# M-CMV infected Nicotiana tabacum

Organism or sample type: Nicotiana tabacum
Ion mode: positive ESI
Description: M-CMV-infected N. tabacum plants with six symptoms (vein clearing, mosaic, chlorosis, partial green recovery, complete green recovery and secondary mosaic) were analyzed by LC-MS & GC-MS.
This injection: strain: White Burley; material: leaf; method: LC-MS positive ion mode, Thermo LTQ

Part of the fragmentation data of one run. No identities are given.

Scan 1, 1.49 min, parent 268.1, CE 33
# mz | Abundance
89.0 | 41
136.0 | 999
137.0 | 28
250.8 | 61

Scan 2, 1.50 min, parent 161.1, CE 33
# mz | Abundance
106.1 | 70
106.9 | 268
118.1 | 22
130.0 | 30
131.9 | 72
143.1 | 47
144.1 | 999
161.0 | 85

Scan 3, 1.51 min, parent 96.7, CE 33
# mz | Abundance
68.8 | 13
96.9 | 999

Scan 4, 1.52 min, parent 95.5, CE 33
# mz | Abundance
95.0 | 999
95.9 | 773

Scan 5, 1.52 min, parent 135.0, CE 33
# mz | Abundance
88.9 | 999
134.9 | 32

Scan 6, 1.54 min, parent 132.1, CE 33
# mz | Abundance
85.9 | 999
132.0 | 36

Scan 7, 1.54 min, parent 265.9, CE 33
# mz | Abundance
95.1 | 71
98.9 | 75
108.9 | 85
116.1 | 80
135.0 | 203
141.1 | 99
142.3 | 72
143.1 | 75
146.1 | 99
153.3 | 119
176.1 | 999
188.0 | 71
190.1 | 887
193.1 | 84
195.0 | 61
207.7 | 134
208.5 | 87
216.2 | 147
219.1 | 267
220.1 | 354
221.3 | 125
222.3 | 179
223.1 | 397
234.1 | 983
236.8 | 241
237.8 | 163
239.1 | 330
241.0 | 73
247.3 | 737
248.2 | 197
249.0 | 473
250.1 | 91
251.2 | 914
252.0 | 359
257.1 | 370
257.9 | 221

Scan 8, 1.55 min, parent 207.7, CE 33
# mz | Abundance
82.8 | 27
89.0 | 94
118.8 | 37
121.0 | 34
122.1 | 33
123.0 | 74
132.0 | 46
133.1 | 212
134.3 | 420
135.0 | 767
136.0 | 39
137.2 | 61
145.3 | 31
146.9 | 77
148.9 | 413
151.0 | 160
161.4 | 169
162.2 | 83
163.1 | 81
164.0 | 170
165.0 | 53
166.1 | 55
172.0 | 73
174.0 | 46
175.0 | 384
176.1 | 356
177.1 | 56
179.0 | 109
180.2 | 65
181.1 | 35
189.1 | 999
190.1 | 437
191.1 | 145
192.2 | 33
193.0 | 43
193.9 | 41

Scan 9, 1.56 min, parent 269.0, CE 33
# mz | Abundance
88.9 | 75
132.1 | 23
134.2 | 175
135.0 | 999
136.3 | 149
137.1 | 987
165.0 | 21
169.2 | 29
179.1 | 20
222.1 | 56
223.3 | 58
231.3 | 27
233.2 | 55
236.2 | 34
239.5 | 28
241.3 | 21
250.2 | 116
251.2 | 320
252.1 | 93
259.7 | 39

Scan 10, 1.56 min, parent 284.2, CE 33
# mz | Abundance
152.0 | 999

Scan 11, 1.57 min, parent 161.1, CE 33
# mz | Abundance
106.0 | 63
106.9 | 258
117.9 | 22
130.0 | 33
132.1 | 84
141.9 | 24
143.2 | 64
144.0 | 999
146.0 | 20
161.1 | 76

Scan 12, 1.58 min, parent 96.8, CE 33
# mz | Abundance
68.9 | 16
96.9 | 999

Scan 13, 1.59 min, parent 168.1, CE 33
# mz | Abundance
151.0 | 999

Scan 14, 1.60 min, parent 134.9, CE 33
# mz | Abundance
89.0 | 999
135.0 | 68

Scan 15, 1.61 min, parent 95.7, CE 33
# mz | Abundance
95.0 | 350
95.9 | 999

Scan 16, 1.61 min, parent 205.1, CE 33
# mz | Abundance
149.0 | 42
169.0 | 73
170.0 | 302
174.2 | 44
186.0 | 582
186.9 | 999
188.0 | 79

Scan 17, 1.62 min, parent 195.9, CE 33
# mz | Abundance
163.2 | 211
163.9 | 999
177.0 | 64
178.0 | 67
179.1 | 55
181.3 | 27
182.0 | 29

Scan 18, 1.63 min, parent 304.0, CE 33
# mz | Abundance
111.0 | 22
199.0 | 228
285.3 | 62
286.3 | 152
286.9 | 999

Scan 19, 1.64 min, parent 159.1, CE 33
# mz | Abundance
83.9 | 9
99.0 | 6
102.0 | 24
112.0 | 10
113.1 | 6
114.0 | 9
116.1 | 6
117.8 | 44
126.9 | 8
130.1 | 13
131.0 | 12
132.0 | 20
140.1 | 35
141.1 | 77
142.0 | 19
144.1 | 7
159.1 | 999

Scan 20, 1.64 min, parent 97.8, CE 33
# mz | Abundance
55.0 | 26
68.9 | 41
97.9 | 999

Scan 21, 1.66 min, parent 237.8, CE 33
# mz | Abundance
71.9 | 290
84.0 | 28
129.1 | 44
130.0 | 58
147.1 | 167
185.1 | 537
186.2 | 71
213.2 | 999
214.1 | 103
219.4 | 46
220.2 | 29
221.0 | 39
226.1 | 43
228.8 | 46

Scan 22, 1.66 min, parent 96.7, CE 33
# mz | Abundance
95.9 | 419
96.9 | 999

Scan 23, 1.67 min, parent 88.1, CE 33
# mz | Abundance
71.0 | 8
87.9 | 999

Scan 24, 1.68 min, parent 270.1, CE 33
# mz | Abundance
251.2 | 33
253.0 | 999

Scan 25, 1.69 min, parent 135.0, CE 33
# mz | Abundance
88.9 | 999
135.1 | 171

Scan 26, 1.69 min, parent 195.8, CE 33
# mz | Abundance
163.2 | 217
164.0 | 999
177.0 | 64
178.0 | 57
179.0 | 45
181.7 | 64

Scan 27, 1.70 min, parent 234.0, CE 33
# mz | Abundance
198.2 | 107
199.0 | 999
215.1 | 38
216.1 | 55
217.2 | 144

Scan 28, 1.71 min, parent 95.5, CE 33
# mz | Abundance
67.0 | 7
67.9 | 2
95.8 | 999

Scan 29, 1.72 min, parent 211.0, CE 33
# mz | Abundance
88.0 | 227
135.1 | 33
149.0 | 21
164.1 | 60
167.1 | 20
174.3 | 63
175.0 | 234
177.8 | 824
178.8 | 48
181.9 | 21
192.9 | 999
194.0 | 72
195.9 | 40

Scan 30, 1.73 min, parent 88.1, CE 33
# mz | Abundance
71.1 | 11
87.9 | 999

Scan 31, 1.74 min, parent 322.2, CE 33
# mz | Abundance
111.9 | 26
129.1 | 30
146.1 | 77
155.0 | 126
157.1 | 25
172.1 | 27
177.1 | 128
234.2 | 212
235.2 | 34
248.2 | 265
249.2 | 41
251.2 | 24
265.2 | 93
305.2 | 999
306.3 | 157

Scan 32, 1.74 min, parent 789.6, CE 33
# mz | Abundance
285.3 | 25
391.6 | 37
447.4 | 23
627.6 | 158
628.6 | 65
706.5 | 794
707.6 | 271
720.6 | 25
732.5 | 999
733.6 | 363
746.6 | 264
747.7 | 78
758.7 | 41
771.7 | 40

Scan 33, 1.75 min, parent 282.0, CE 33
# mz | Abundance
84.9 | 315
103.0 | 29
135.9 | 999
151.1 | 29
162.8 | 48
193.1 | 33
195.0 | 23
205.1 | 23
206.2 | 52
207.0 | 72
229.1 | 449
246.8 | 158
264.1 | 707
265.1 | 181

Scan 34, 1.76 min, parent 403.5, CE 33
# mz | Abundance
145.0 | 23
163.0 | 148
224.3 | 212
233.1 | 429
288.3 | 25
305.1 | 999
305.9 | 39
313.7 | 353
325.0 | 34
385.1 | 39
386.1 | 180
387.1 | 35
391.4 | 27

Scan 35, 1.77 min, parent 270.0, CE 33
# mz | Abundance
252.9 | 999

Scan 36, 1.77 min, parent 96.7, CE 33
# mz | Abundance
69.0 | 10
96.9 | 999

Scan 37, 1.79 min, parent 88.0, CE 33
# mz | Abundance
71.0 | 7
87.9 | 999

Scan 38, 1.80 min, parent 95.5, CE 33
# mz | Abundance
94.9 | 999
95.9 | 646

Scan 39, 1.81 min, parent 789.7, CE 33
# mz | Abundance
391.5 | 56
447.7 | 31
465.7 | 26
609.5 | 31
627.6 | 285
628.6 | 75
706.5 | 919
707.6 | 388
720.5 | 38
732.5 | 999
733.6 | 389
746.6 | 207
747.6 | 118
758.6 | 66
759.7 | 35
771.7 | 51
772.7 | 23

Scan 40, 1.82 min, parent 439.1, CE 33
# mz | Abundance
173.9 | 117
220.1 | 999
